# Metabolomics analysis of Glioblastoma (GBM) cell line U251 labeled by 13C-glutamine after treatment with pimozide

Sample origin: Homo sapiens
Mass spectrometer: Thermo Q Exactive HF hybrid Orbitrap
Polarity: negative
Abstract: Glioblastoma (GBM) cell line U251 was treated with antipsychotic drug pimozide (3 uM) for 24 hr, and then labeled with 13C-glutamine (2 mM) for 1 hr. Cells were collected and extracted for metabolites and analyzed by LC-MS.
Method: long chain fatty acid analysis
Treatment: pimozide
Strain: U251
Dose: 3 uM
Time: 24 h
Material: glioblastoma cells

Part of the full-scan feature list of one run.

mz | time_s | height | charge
293.176 | 552 | 8.3e5 | 1
556.327 | 554 | 8.5e5 | 1
536.237 | 555 | 1.1e6 | 1
536.299 | 560 | 4.6e6 | 1
550.315 | 560 | 3.5e6 | 1
474.200 | 561 | 2.3e6 | 1
273.092 | 561 | 8.9e5 | 1
450.263 | 562 | 1.4e6 | 1
492.237 | 564 | 2.0e6 | 1
398.266 | 564 | 8.9e6 | 1
494.252 | 564 | 1.2e7 | 1
297.153 | 564 | 4.7e6 | 1
567.258 | 565 | 5.1e6 | 1
538.315 | 565 | 6.5e6 | 1
552.330 | 565 | 5.3e6 | 1
241.181 | 565 | 7.5e5 | 1
571.280 | 566 | 1.1e6 | -
569.274 | 567 | 1.7e7 | 1
556.326 | 567 | 5.5e6 | 1
570.341 | 567 | 4.3e6 | 1
538.315 | 572 | 2.4e6 | 1
552.331 | 572 | 1.8e6 | 1
450.263 | 572 | 8.4e5 | 1
297.153 | 573 | 4.9e6 | 1
569.274 | 575 | 6.0e6 | 1
307.159 | 575 | 2.2e6 | 1
241.072 | 575 | 8.4e5 | -
538.315 | 576 | 2.8e6 | 1
552.331 | 576 | 2.0e6 | 1
494.253 | 577 | 8.1e6 | 1
257.176 | 578 | 1.1e6 | -
195.139 | 578 | 9.1e5 | 1
593.274 | 578 | 9.2e5 | 1
450.263 | 579 | 3.8e6 | 1
243.197 | 580 | 8.1e5 | 1
277.181 | 581 | 5.8e6 | 1
268.098 | 581 | 2.4e6 | 1
535.316 | 583 | 7.7e5 | 1
538.315 | 583 | 1.8e7 | 1
552.331 | 583 | 1.4e7 | 1
610.247 | 583 | 7.5e5 | 1
371.256 | 584 | 8.5e5 | -
450.263 | 585 | 1.1e6 | 1
479.338 | 585 | 8.3e5 | 1
241.181 | 585 | 1.0e6 | 1
493.354 | 585 | 9.3e5 | 1
249.079 | 585 | 7.2e5 | 2
248.080 | 585 | 7.1e6 | 2
497.167 | 585 | 3.2e6 | 1
531.303 | 587 | 3.0e6 | 1
553.284 | 587 | 9.6e5 | 1
333.136 | 587 | 9.1e5 | 1
267.141 | 587 | 3.3e6 | 1
760.409 | 587 | 9.1e5 | 1
265.148 | 587 | 9.0e7 | 1
494.253 | 587 | 1.1e7 | 1
365.073 | 587 | 2.3e6 | 1
313.181 | 587 | 2.0e6 | 1
758.468 | 589 | 2.0e6 | 1
552.330 | 589 | 7.6e6 | 1
569.274 | 589 | 1.4e7 | 1
538.315 | 589 | 9.2e6 | 1
479.242 | 589 | 1.9e6 | 1
450.263 | 590 | 1.2e6 | -
337.202 | 591 | 8.6e5 | -
571.166 | 592 | 1.1e6 | -
429.081 | 593 | 2.3e6 | 1
271.228 | 593 | 9.0e5 | -
598.382 | 593 | 7.7e5 | 1
538.315 | 594 | 7.7e6 | 1
552.330 | 594 | 6.2e6 | 1
442.318 | 594 | 8.8e5 | 1
253.217 | 594 | 7.9e5 | 1
540.329 | 595 | 2.1e6 | -
526.315 | 595 | 2.6e6 | 1
313.079 | 596 | 1.1e7 | 1
388.307 | 596 | 2.2e6 | 1
402.323 | 596 | 1.6e6 | 1
297.047 | 596 | 7.9e5 | 1
569.274 | 598 | 6.5e6 | 1
277.145 | 599 | 2.9e6 | -
593.274 | 600 | 1.1e6 | 1
311.169 | 600 | 1.7e6 | 1
495.256 | 601 | 1.9e6 | 1
564.332 | 603 | 1.2e6 | 1
578.347 | 603 | 8.4e5 | 1
570.277 | 603 | 1.1e6 | -
185.155 | 603 | 1.8e6 | 1
520.268 | 606 | 2.8e6 | 1
538.315 | 607 | 1.7e6 | 1
552.331 | 607 | 1.3e6 | 1
500.278 | 609 | 9.6e6 | 1
479.242 | 610 | 2.8e6 | 1
595.290 | 610 | 7.0e6 | 1
524.278 | 612 | 5.7e6 | 1
383.328 | 612 | 1.9e6 | 1
549.368 | 612 | 7.6e5 | 1
535.352 | 612 | 1.0e6 | 1
297.153 | 612 | 1.4e7 | 1
588.332 | 612 | 3.1e6 | 1
602.347 | 612 | 2.2e6 | 1
371.244 | 612 | 7.7e5 | 1
393.286 | 614 | 1.5e6 | 1
379.271 | 614 | 1.2e6 | 1
612.333 | 615 | 9.3e5 | 1
481.257 | 615 | 2.2e6 | 1
508.268 | 615 | 2.1e6 | 1
476.279 | 615 | 8.4e5 | 1
233.155 | 616 | 3.6e6 | 1
311.169 | 616 | 4.7e6 | 1
544.268 | 616 | 1.7e6 | 1
269.212 | 617 | 1.1e6 | 1
583.289 | 618 | 3.1e6 | 1
185.155 | 618 | 5.7e6 | 1
564.331 | 618 | 2.6e6 | 1
578.347 | 618 | 2.0e6 | 1
619.291 | 619 | 4.0e7 | 1
452.279 | 619 | 4.2e6 | 1
719.216 | 619 | 1.1e6 | 1
568.269 | 619 | 7.0e6 | 1
466.331 | 619 | 8.1e5 | -
452.315 | 619 | 1.2e6 | 1
271.228 | 620 | 1.6e6 | 1
481.257 | 621 | 9.9e5 | 1
374.140 | 622 | 8.0e5 | 1
537.331 | 623 | 1.5e6 | 1
480.309 | 623 | 7.2e5 | 1
540.331 | 623 | 3.5e7 | 1
554.347 | 623 | 2.9e7 | 1
643.290 | 623 | 5.3e6 | 1
612.262 | 623 | 9.0e5 | -
500.278 | 624 | 9.7e6 | 1
496.268 | 625 | 2.1e7 | 1
524.278 | 625 | 6.8e6 | 1
311.169 | 625 | 4.6e6 | 1
607.289 | 626 | 1.8e6 | 1
520.268 | 627 | 2.4e6 | 1
588.331 | 627 | 4.9e6 | 1
602.347 | 627 | 3.7e6 | 1
271.228 | 627 | 7.7e5 | 1
243.197 | 628 | 9.2e5 | 1
571.290 | 628 | 8.8e6 | 1
552.331 | 628 | 2.4e6 | 1
566.348 | 628 | 1.8e6 | 1
612.332 | 628 | 1.6e6 | 1
626.348 | 628 | 1.3e6 | 1
452.279 | 629 | 1.1e6 | 1
501.211 | 629 | 6.3e6 | 1
329.155 | 631 | 7.8e5 | 1
321.174 | 631 | 1.1e6 | 1
269.212 | 631 | 1.1e6 | 1
564.331 | 632 | 1.7e6 | -
578.347 | 632 | 1.2e6 | 1
604.362 | 632 | 8.6e5 | 1
630.389 | 632 | 3.5e6 | 1
526.294 | 632 | 2.9e6 | 1
590.347 | 632 | 1.2e6 | 1
595.289 | 633 | 8.7e6 | 1
481.257 | 633 | 2.4e6 | 1
544.268 | 634 | 2.2e6 | 1
508.268 | 634 | 2.7e6 | 1
271.228 | 635 | 1.8e6 | 1
497.168 | 635 | 9.1e5 | 1
568.269 | 635 | 1.0e7 | 1
719.216 | 636 | 1.3e6 | 1
619.291 | 636 | 3.9e7 | 1
583.289 | 636 | 2.0e6 | 1
614.349 | 636 | 8.0e5 | 1
452.278 | 637 | 2.8e7 | 1
481.257 | 639 | 9.6e5 | -
570.284 | 639 | 5.3e6 | 1
643.290 | 639 | 5.6e6 | 1
540.331 | 641 | 6.9e7 | 1
554.347 | 641 | 6.1e7 | 1
480.309 | 641 | 1.8e6 | 1
537.331 | 642 | 3.4e6 | 1
388.156 | 642 | 1.7e7 | 1
595.289 | 642 | 2.6e6 | 1
645.305 | 642 | 6.3e6 | 1
607.289 | 643 | 2.3e6 | 1
612.262 | 643 | 8.6e5 | -
546.283 | 643 | 2.9e6 | 1
481.257 | 643 | 9.0e5 | 1
496.268 | 644 | 3.2e7 | 1
621.306 | 644 | 1.4e7 | 1
497.167 | 644 | 8.0e5 | 1
248.080 | 644 | 2.5e6 | 2
623.311 | 645 | 1.0e6 | -
572.293 | 645 | 9.2e6 | 1
409.344 | 645 | 2.1e6 | 1
571.290 | 646 | 3.3e7 | -
671.215 | 646 | 9.1e5 | -
526.294 | 646 | 3.2e6 | 1
277.181 | 646 | 1.0e6 | 1
518.250 | 646 | 8.6e5 | -
199.171 | 648 | 8.6e5 | -
269.212 | 648 | 9.8e5 | 1
271.228 | 648 | 7.3e5 | -
492.346 | 649 | 1.3e6 | 1
478.331 | 649 | 1.9e6 | 1
255.233 | 649 | 8.6e5 | 1
444.333 | 649 | 7.8e5 | 1
619.290 | 650 | 3.8e6 | 1
614.348 | 650 | 1.2e6 | 1
628.363 | 650 | 8.7e5 | 1
510.284 | 650 | 1.1e6 | -
595.289 | 650 | 2.3e6 | 1
566.347 | 652 | 1.2e7 | 1
580.363 | 652 | 9.5e6 | 1
277.145 | 652 | 1.1e6 | 1
507.273 | 652 | 3.5e6 | 1
279.163 | 652 | 8.8e6 | 1
609.306 | 652 | 1.1e6 | 1
478.294 | 653 | 1.3e7 | 1
221.155 | 653 | 3.6e6 | 1
668.328 | 653 | 7.6e5 | 1
522.284 | 654 | 5.6e7 | 1
388.156 | 654 | 5.0e7 | 1
309.174 | 654 | 8.0e6 | 1
698.338 | 654 | 1.0e6 | 1
585.304 | 654 | 7.5e5 | 1
390.162 | 654 | 2.0e6 | 1
528.273 | 654 | 3.5e6 | 1
697.231 | 654 | 1.6e6 | 1
597.305 | 655 | 6.7e7 | 1
531.272 | 655 | 2.6e6 | 1
552.273 | 655 | 2.5e6 | 1
582.368 | 656 | 1.5e6 | 1
555.273 | 656 | 7.8e5 | -
563.347 | 656 | 1.2e6 | 1
566.347 | 656 | 2.7e7 | 1
580.363 | 656 | 2.3e7 | 1
590.347 | 656 | 7.8e5 | 1
645.306 | 658 | 1.8e6 | 1
622.210 | 659 | 8.3e5 | -
544.265 | 659 | 9.9e5 | 1
297.243 | 659 | 9.4e5 | 1
570.284 | 659 | 3.7e6 | -
325.184 | 660 | 1.4e7 | 1
502.294 | 660 | 7.6e5 | 1
540.367 | 661 | 1.1e7 | 1
526.351 | 661 | 1.4e7 | 1
792.525 | 661 | 9.2e5 | 1
311.169 | 662 | 3.1e7 | 1
284.223 | 663 | 4.2e6 | 1
443.317 | 663 | 4.7e6 | 1
381.228 | 664 | 7.4e5 | 1
223.171 | 665 | 8.7e5 | -
243.197 | 666 | 7.6e5 | 1
546.283 | 666 | 3.6e6 | 1
536.299 | 666 | 1.7e6 | 1
271.228 | 666 | 1.1e6 | 1
570.284 | 666 | 2.9e6 | -
536.208 | 666 | 8.7e5 | 1
436.284 | 666 | 4.2e7 | 1
482.289 | 666 | 7.3e5 | 1
557.310 | 668 | 2.0e6 | 1
343.170 | 668 | 2.1e6 | 1
269.212 | 668 | 8.4e5 | 1
478.294 | 669 | 2.8e7 | 1
645.306 | 669 | 3.7e6 | 1
524.335 | 670 | 3.5e6 | 1
538.351 | 670 | 2.7e6 | 1
526.294 | 670 | 9.1e5 | -
621.306 | 671 | 7.9e7 | 1
507.273 | 671 | 2.4e6 | 1
199.171 | 671 | 9.3e5 | 1
721.232 | 671 | 7.5e5 | 1
483.273 | 672 | 1.9e6 | 1
566.347 | 672 | 4.8e7 | 1
580.362 | 672 | 4.0e7 | 1
563.347 | 672 | 2.4e6 | 1
506.325 | 672 | 1.0e6 | 1
297.243 | 674 | 1.3e6 | -
609.305 | 674 | 1.0e6 | 1
531.272 | 675 | 3.4e6 | 1
554.347 | 675 | 1.5e6 | 1
555.273 | 675 | 2.0e6 | 1
502.294 | 675 | 8.4e5 | 1
406.227 | 675 | 7.5e5 | -
498.354 | 676 | 7.4e5 | 1
600.388 | 676 | 2.2e6 | 1
614.405 | 676 | 1.9e6 | 1
343.170 | 677 | 7.3e6 | 1
554.289 | 677 | 1.3e6 | -
597.305 | 677 | 7.8e7 | 1
353.200 | 677 | 4.9e6 | 1
528.309 | 678 | 4.7e6 | 1
697.231 | 678 | 2.4e6 | 1
590.347 | 678 | 1.7e6 | 1
604.361 | 678 | 1.2e6 | 1
600.313 | 678 | 8.4e5 | -
200.174 | 679 | 2.8e6 | -
199.171 | 680 | 2.2e7 | -
699.419 | 680 | 1.2e6 | 1
685.403 | 680 | 9.7e5 | 1
630.379 | 681 | 1.0e6 | -
616.364 | 682 | 1.4e6 | -
522.284 | 682 | 6.3e7 | 1
478.295 | 682 | 1.7e6 | 1
622.210 | 682 | 1.2e6 | -
466.294 | 683 | 2.2e6 | 1
269.212 | 683 | 1.5e6 | 1
544.265 | 683 | 1.5e6 | -
551.343 | 683 | 1.3e6 | 1
537.330 | 683 | 1.2e6 | -
554.346 | 686 | 3.9e6 | 1
568.362 | 686 | 2.8e6 | 1
223.171 | 686 | 1.8e6 | 1
335.190 | 686 | 7.2e5 | 1
343.171 | 687 | 2.6e7 | 1
389.176 | 687 | 1.9e6 | 1
451.328 | 688 | 7.7e5 | 1
570.284 | 689 | 2.5e6 | 1
645.306 | 689 | 1.5e6 | 1
536.299 | 689 | 9.5e5 | 1
552.367 | 690 | 5.3e6 | 1
566.385 | 691 | 3.3e6 | 1
528.309 | 691 | 7.1e6 | 1
235.171 | 691 | 1.3e6 | 1
621.306 | 693 | 3.4e7 | 1
721.232 | 693 | 9.8e5 | 1
546.283 | 693 | 9.0e5 | -
271.228 | 693 | 2.0e6 | 1
572.300 | 693 | 7.4e6 | -
573.303 | 694 | 2.3e6 | 1
630.379 | 695 | 2.0e6 | 1
483.273 | 695 | 1.8e6 | 1
616.364 | 695 | 3.0e6 | 1
397.227 | 695 | 2.1e6 | 1
462.299 | 696 | 1.0e7 | 1
362.237 | 697 | 1.3e6 | 1
647.322 | 699 | 8.7e6 | 1
550.351 | 699 | 1.8e6 | -
564.368 | 699 | 1.3e6 | 1
213.186 | 699 | 8.1e5 | 1
450.299 | 699 | 1.4e6 | 1
372.276 | 700 | 2.2e6 | 1
386.292 | 700 | 1.2e6 | -
592.363 | 701 | 2.1e6 | 1
606.378 | 701 | 1.3e6 | 1
537.329 | 701 | 1.3e6 | 1
551.346 | 701 | 1.2e6 | 1
299.259 | 702 | 1.1e6 | 1
506.289 | 702 | 8.5e5 | 1
339.200 | 703 | 7.2e5 | 1
293.179 | 705 | 2.8e7 | 1
594.339 | 705 | 7.4e5 | 1
441.253 | 705 | 9.1e5 | -
386.292 | 705 | 8.9e5 | 1
250.145 | 706 | 2.4e7 | 1
504.310 | 706 | 2.1e6 | 1
492.310 | 708 | 7.8e5 | 1
480.310 | 709 | 6.0e6 | 1
592.363 | 709 | 4.7e6 | 1
606.378 | 709 | 3.1e6 | 1
585.304 | 709 | 1.7e6 | 1
361.260 | 709 | 9.6e5 | 1
347.244 | 709 | 8.7e5 | 1
269.212 | 709 | 9.4e5 | 1
480.346 | 710 | 2.2e6 | 1
548.299 | 710 | 1.6e6 | 1
494.362 | 710 | 1.4e6 | 1
323.190 | 711 | 1.4e6 | 1
536.299 | 711 | 7.3e5 | 1
594.378 | 711 | 2.2e6 | 1
580.363 | 711 | 3.2e6 | 1
450.299 | 712 | 1.9e6 | 1
583.326 | 712 | 1.5e6 | 1
205.160 | 712 | 1.8e7 | 1
568.363 | 712 | 1.0e7 | 1
582.378 | 712 | 7.1e6 | 1
635.322 | 713 | 5.6e6 | 1
572.300 | 715 | 9.8e6 | 1
249.150 | 715 | 1.5e6 | 1
664.422 | 716 | 1.6e6 | 1
623.322 | 716 | 1.0e7 | 1
361.188 | 716 | 1.4e6 | 1
301.166 | 716 | 7.5e5 | 1
347.172 | 717 | 2.6e6 | -
299.259 | 717 | 3.0e6 | 1
371.245 | 718 | 1.0e6 | 1
385.260 | 718 | 9.5e5 | 1
225.186 | 720 | 6.8e6 | 1
509.289 | 720 | 9.4e6 | 1
658.420 | 720 | 8.8e5 | 1
407.302 | 720 | 1.9e6 | 1
421.317 | 720 | 1.8e6 | 1
339.200 | 720 | 1.0e6 | 1
647.322 | 721 | 1.6e7 | 1
457.333 | 721 | 1.9e6 | 1
299.202 | 721 | 4.5e6 | 1
269.212 | 721 | 1.5e6 | 1
556.305 | 722 | 4.9e6 | 1
361.260 | 722 | 7.2e5 | -
377.291 | 724 | 3.5e6 | 1
391.307 | 724 | 3.3e6 | 1
297.244 | 725 | 1.6e6 | 1
299.259 | 725 | 3.7e6 | 1
213.186 | 726 | 2.0e6 | 1
